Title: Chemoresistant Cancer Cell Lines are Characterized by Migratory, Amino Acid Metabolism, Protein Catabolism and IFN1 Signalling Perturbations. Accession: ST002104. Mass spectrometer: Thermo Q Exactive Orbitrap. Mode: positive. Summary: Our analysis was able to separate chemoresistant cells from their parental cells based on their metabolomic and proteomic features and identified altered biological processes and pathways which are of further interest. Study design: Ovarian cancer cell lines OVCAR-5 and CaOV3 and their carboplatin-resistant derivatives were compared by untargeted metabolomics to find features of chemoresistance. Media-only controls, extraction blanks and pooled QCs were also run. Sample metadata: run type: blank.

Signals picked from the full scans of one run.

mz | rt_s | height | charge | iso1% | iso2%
472.823 | 1118 | 4.1e5 | - | - | -
233.891 | 1118 | 3.4e5 | - | - | -
840.610 | 1119 | 1.2e6 | - | - | -
508.665 | 1119 | 3.1e5 | - | - | -
778.609 | 1120 | 7.5e5 | - | - | -
442.785 | 1120 | 4.8e5 | - | - | -
212.842 | 1120 | 3.5e5 | - | - | -
136.076 | 1120 | 3.5e5 | - | - | -
217.033 | 1120 | 2.8e5 | - | - | -
824.633 | 1120 | 2.5e5 | - | - | -
120.066 | 1120 | 2.2e5 | - | - | -
280.828 | 1121 | 4.2e5 | - | - | -
250.843 | 1121 | 3.8e5 | - | - | -
277.835 | 1121 | 3.5e5 | - | - | -
439.791 | 1121 | 3.5e5 | - | - | -
147.169 | 1121 | 2.7e5 | - | - | -
722.681 | 1122 | 5.0e5 | - | - | -
380.784 | 1123 | 5.1e5 | - | - | -
1038.521 | 1123 | 4.1e5 | - | - | -
208.087 | 1123 | 3.8e5 | - | - | -
257.150 | 1123 | 3.2e5 | - | - | -
178.867 | 1123 | 3.0e5 | - | - | -
360.739 | 1124 | 4.9e5 | - | - | -
502.711 | 1124 | 3.9e5 | - | - | -
176.850 | 1124 | 3.6e5 | - | - | -
153.859 | 1124 | 3.3e5 | - | - | -
362.812 | 1124 | 4.5e5 | - | - | -
267.129 | 1124 | 3.9e5 | - | - | -
103.950 | 1124 | 2.4e5 | - | - | -
842.608 | 1125 | 4.2e5 | - | - | -
322.827 | 1125 | 3.7e5 | - | - | -
680.651 | 1125 | 3.4e5 | - | - | -
262.856 | 1125 | 2.3e5 | - | - | -
288.007 | 1126 | 6.1e5 | - | - | -
198.923 | 1126 | 5.7e5 | - | - | -
88.076 | 1126 | 3.5e5 | - | - | -
130.086 | 1126 | 2.9e5 | - | - | -
144.960 | 1127 | 9.6e5 | - | - | -
98.926 | 1127 | 2.3e5 | - | - | -
421.173 | 1128 | 4.9e5 | - | - | -
160.908 | 1128 | 2.7e5 | - | - | -
227.187 | 1129 | 4.1e5 | - | - | -
146.999 | 1130 | 6.2e5 | - | - | -
146.932 | 1131 | 3.3e5 | - | - | -
332.162 | 1131 | 3.1e5 | - | - | -
92.058 | 1131 | 2.5e5 | - | - | -
614.656 | 1132 | 3.3e5 | - | - | -
114.091 | 1133 | 2.8e5 | - | - | -
147.169 | 1133 | 2.7e5 | - | - | -
472.823 | 1134 | 3.7e5 | - | - | -
100.112 | 1134 | 3.6e5 | - | - | -
103.950 | 1134 | 2.5e5 | - | - | -
144.962 | 1134 | 1.0e6 | - | - | -
146.960 | 1134 | 4.9e5 | - | - | -
233.890 | 1134 | 4.4e5 | - | - | -
378.717 | 1134 | 3.9e5 | - | - | -
158.154 | 1134 | 2.9e5 | - | - | -
388.252 | 1134 | 2.2e5 | - | - | -
413.288 | 1136 | 3.4e5 | - | - | -
144.963 | 1137 | 1.1e6 | - | - | -
133.105 | 1137 | 3.2e5 | - | - | -
473.324 | 1137 | 2.4e5 | - | - | -
235.888 | 1138 | 3.8e5 | - | - | -
113.071 | 1138 | 3.1e5 | - | - | -
186.124 | 1139 | 2.9e5 | - | - | -
130.159 | 1139 | 2.6e5 | - | - | -
139.087 | 1140 | 1.9e5 | - | - | -
456.354 | 1141 | 3.3e5 | - | - | -
125.954 | 1143 | 3.1e5 | - | - | -
476.331 | 1143 | 2.8e5 | - | - | -
462.350 | 1144 | 4.9e5 | - | - | -
86.096 | 1144 | 3.6e5 | - | - | -
250.118 | 1144 | 3.1e5 | - | - | -
231.134 | 1144 | 1.7e5 | - | - | -
194.877 | 1145 | 5.9e5 | - | - | -
388.253 | 1145 | 2.8e5 | - | - | -
272.233 | 1148 | 2.9e5 | - | - | -
113.071 | 1148 | 2.5e5 | - | - | -
343.305 | 1149 | 3.6e5 | - | - | -
322.827 | 1149 | 3.2e5 | - | - | -
122.946 | 1149 | 2.4e5 | - | - | -
326.829 | 1149 | 1.1e5 | - | - | -
178.867 | 1150 | 1.9e5 | - | - | -
144.938 | 1151 | 8.4e5 | - | - | -
378.215 | 1151 | 5.6e5 | - | - | -
92.058 | 1151 | 2.6e5 | - | - | -
277.229 | 1152 | 7.6e5 | - | - | -
151.097 | 1152 | 3.7e5 | - | - | -
214.895 | 1152 | 2.7e5 | - | - | -
120.065 | 1152 | 1.5e5 | - | - | -
177.128 | 1153 | 2.4e5 | - | - | -
122.980 | 1153 | 2.2e5 | - | - | -
146.971 | 1154 | 6.1e5 | - | - | -
94.933 | 1155 | 2.8e5 | - | - | -
331.755 | 1156 | 6.2e5 | - | - | -
94.927 | 1156 | 3.5e5 | - | - | -
324.866 | 1156 | 3.3e5 | - | - | -
146.933 | 1157 | 3.9e5 | - | - | -
498.401 | 1157 | 3.3e5 | - | - | -
106.957 | 1157 | 2.4e5 | - | - | -
